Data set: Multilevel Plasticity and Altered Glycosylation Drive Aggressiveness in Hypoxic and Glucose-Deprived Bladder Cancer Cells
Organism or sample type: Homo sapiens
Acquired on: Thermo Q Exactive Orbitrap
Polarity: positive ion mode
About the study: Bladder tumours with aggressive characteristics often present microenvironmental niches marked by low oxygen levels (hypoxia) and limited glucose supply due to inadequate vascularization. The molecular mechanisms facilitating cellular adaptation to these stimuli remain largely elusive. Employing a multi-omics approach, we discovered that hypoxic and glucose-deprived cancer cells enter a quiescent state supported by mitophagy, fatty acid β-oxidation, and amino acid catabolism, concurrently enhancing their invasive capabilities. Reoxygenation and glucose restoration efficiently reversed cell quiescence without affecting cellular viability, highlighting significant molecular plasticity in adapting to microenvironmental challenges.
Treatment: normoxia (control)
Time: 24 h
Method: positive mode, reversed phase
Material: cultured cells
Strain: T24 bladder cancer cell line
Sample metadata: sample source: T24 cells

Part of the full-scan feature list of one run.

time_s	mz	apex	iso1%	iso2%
110	276.897	3.2e5	-	-
110	99.014	2.9e5	-	-
110	330.202	2.2e5	-	-
110	170.081	1.9e5	-	-
110	128.144	1.9e5	-	-
110	77.999	1.2e5	-	-
110	169.998	1.2e5	-	-
110	246.936	9.4e4	-	-
110	98.516	6.7e4	-	-
110	88.113	6.5e4	-	-
110	137.998	6.0e4	-	-
110	203.059	5.1e4	-	-
110	347.817	5.1e4	-	-
111	275.900	8.7e4	-	-
111	223.988	7.5e4	-	-
111	245.948	7.0e4	-	-
111	141.914	5.9e4	-	-
111	119.988	5.3e4	-	-
111	115.968	5.2e4	-	-
113	247.129	2.4e5	-	-
113	125.060	2.2e5	-	-
113	113.970	1.0e5	-	-
113	223.097	6.7e4	-	-
114	621.819	2.6e5	-	-
114	594.434	2.4e5	-	-
114	679.065	1.9e5	-	-
114	229.155	1.7e5	-	-
114	660.772	1.6e5	-	-
114	594.183	1.5e5	-	-
114	134.097	6.4e4	-	-
115	660.915	2.1e5	-	-
115	578.177	1.7e5	-	-
115	239.149	1.3e5	-	-
115	144.102	6.0e4	-	-
115	150.091	5.0e4	-	-
117	592.808	3.0e5	51	-
117	677.780	1.8e5	-	-
117	593.705	1.2e5	-	-
117	756.155	8.3e4	-	-
118	617.947	3.1e5	-	-
118	706.368	2.9e5	-	-
118	706.224	2.4e5	-	-
118	705.938	2.3e5	-	-
118	706.510	1.8e5	-	-
119	137.015	3.4e5	-	-
119	618.198	3.1e5	-	-
119	117.058	2.9e5	-	-
119	176.074	2.9e5	-	-
119	201.045	2.8e5	-	-
119	144.081	2.7e5	-	-
119	121.101	2.3e5	-	-
119	136.016	1.9e5	-	-
119	823.426	1.6e5	-	-
119	136.017	1.4e5	-	-
119	705.795	1.3e5	-	-
119	155.003	9.3e4	-	-
119	219.898	9.0e4	-	-
120	110.522	2.8e5	-	-
120	109.065	1.8e5	-	-
120	823.593	1.7e5	-	-
120	167.143	8.9e4	-	-
120	226.180	8.5e4	-	-
120	154.996	5.7e4	-	-
122	261.144	3.2e5	-	-
122	869.459	1.9e5	-	-
122	869.602	1.4e5	-	-
122	300.201	1.0e5	-	-
122	761.029	8.3e4	-	-
123	244.154	2.7e5	-	-
123	149.096	2.4e5	-	-
123	90.009	2.3e5	-	-
123	870.319	1.2e5	-	-
123	241.083	9.1e4	-	-
123	371.101	7.2e4	-	-
123	107.050	6.6e4	-	-
124	869.889	2.0e5	-	-
124	148.112	1.3e5	-	-
124	185.118	9.3e4	-	-
124	87.005	7.8e4	-	-
124	107.072	7.0e4	-	-
124	138.077	5.6e4	-	-
126	225.110	3.2e5	-	-
126	123.081	2.8e5	-	-
126	869.747	1.2e5	-	-
126	206.117	1.0e5	-	-
126	118.086	6.8e4	-	-
126	164.107	6.3e4	-	-
127	344.228	1.7e5	-	-
127	249.185	5.7e4	-	-
128	111.985	2.6e5	-	-
128	113.960	1.4e5	-	-
128	136.029	8.0e4	-	-
128	195.968	6.1e4	-	-
128	191.024	5.7e4	-	-
129	113.931	1.7e5	-	-
129	150.128	1.7e5	-	-
129	214.040	1.2e5	-	-
129	203.059	6.1e4	-	-
129	144.102	5.0e4	-	-
131	113.960	1.5e5	-	-
131	247.168	1.4e5	-	-
131	207.985	5.8e4	-	-
131	242.035	5.8e4	-	-
131	115.958	5.8e4	-	-
132	109.023	3.0e5	-	-
132	156.102	2.1e5	-	-
132	260.924	1.8e5	-	-
132	137.096	1.7e5	-	-
132	139.075	1.6e5	-	-
132	258.886	6.4e4	-	-
132	180.960	5.7e4	-	-
133	154.967	1.4e5	-	-
133	158.949	1.2e5	-	-
133	223.154	8.4e4	-	-
133	201.112	7.1e4	-	-
133	127.047	5.9e4	-	-
134	239.068	1.4e5	-	-
134	156.138	6.8e4	-	-
134	140.115	5.8e4	-	-
134	120.028	4.6e4	-	-
136	223.094	1.8e5	-	-
136	144.175	1.1e5	-	-
136	107.073	9.0e4	-	-
136	160.987	8.1e4	-	-
136	143.045	6.2e4	-	-
137	218.139	1.8e5	-	-
137	172.997	7.8e4	-	-
137	249.185	6.2e4	-	-
137	172.018	5.8e4	-	-
138	115.968	6.1e4	-	-
140	102.536	2.7e5	-	-
140	105.070	1.5e5	-	-
140	171.092	6.4e4	-	-
140	132.976	4.5e4	-	-
141	215.125	3.1e5	-	-
141	202.086	2.9e5	-	-
141	193.144	1.4e5	-	-
141	158.118	1.0e5	-	-
141	117.091	8.2e4	-	-
142	172.112	2.7e5	-	-
142	216.060	2.4e5	-	-
142	162.128	7.2e4	-	-
143	174.034	6.8e4	-	-
143	117.960	6.7e4	-	-
143	141.953	5.8e4	-	-
145	211.133	3.3e5	-	-
145	139.123	2.0e5	-	-
145	113.996	1.4e5	-	-
145	164.126	5.7e4	-	-
146	251.125	1.9e5	-	-
146	229.143	8.5e4	-	-
147	136.016	1.8e5	-	-
147	105.034	1.0e5	-	-
147	215.164	6.1e4	-	-
147	125.982	4.7e4	-	-
149	90.009	2.6e5	-	-
149	111.044	2.3e5	-	-
149	169.086	2.0e5	-	-
149	208.955	9.4e4	-	-
149	134.060	7.0e4	-	-
149	134.097	5.2e4	-	-
150	185.118	5.3e4	-	-
150	164.115	5.1e4	-	-
151	152.107	3.4e5	-	-
151	267.101	2.6e5	-	-
151	223.154	1.5e5	-	-
151	237.170	9.7e4	-	-
151	109.990	6.2e4	-	-
151	91.025	6.0e4	-	-
151	136.084	5.7e4	-	-
151	98.487	5.4e4	-	-
154	127.047	5.3e4	-	-
154	140.115	5.2e4	-	-
154	129.055	5.1e4	-	-
155	248.901	1.9e5	-	-
155	195.102	1.0e5	-	-
155	113.970	9.9e4	-	-
155	199.180	6.2e4	-	-
155	181.159	5.5e4	-	-
156	113.996	1.5e5	-	-
156	347.032	1.1e5	-	-
156	289.927	6.9e4	-	-
156	152.071	6.3e4	-	-
156	126.024	5.9e4	-	-
157	347.204	2.2e5	-	-
157	181.086	1.1e5	-	-
157	512.476	1.1e5	-	-
157	175.112	8.1e4	-	-
157	113.951	7.4e4	-	-
157	159.117	6.8e4	-	-
157	193.159	5.8e4	-	-
159	90.009	2.3e5	-	-
159	216.123	9.3e4	-	-
159	115.958	6.8e4	-	-
159	203.059	5.5e4	-	-
160	99.513	8.5e4	-	-
160	134.097	6.7e4	-	-
160	190.050	6.6e4	-	-
160	143.045	6.2e4	-	-
161	182.190	2.1e5	-	-
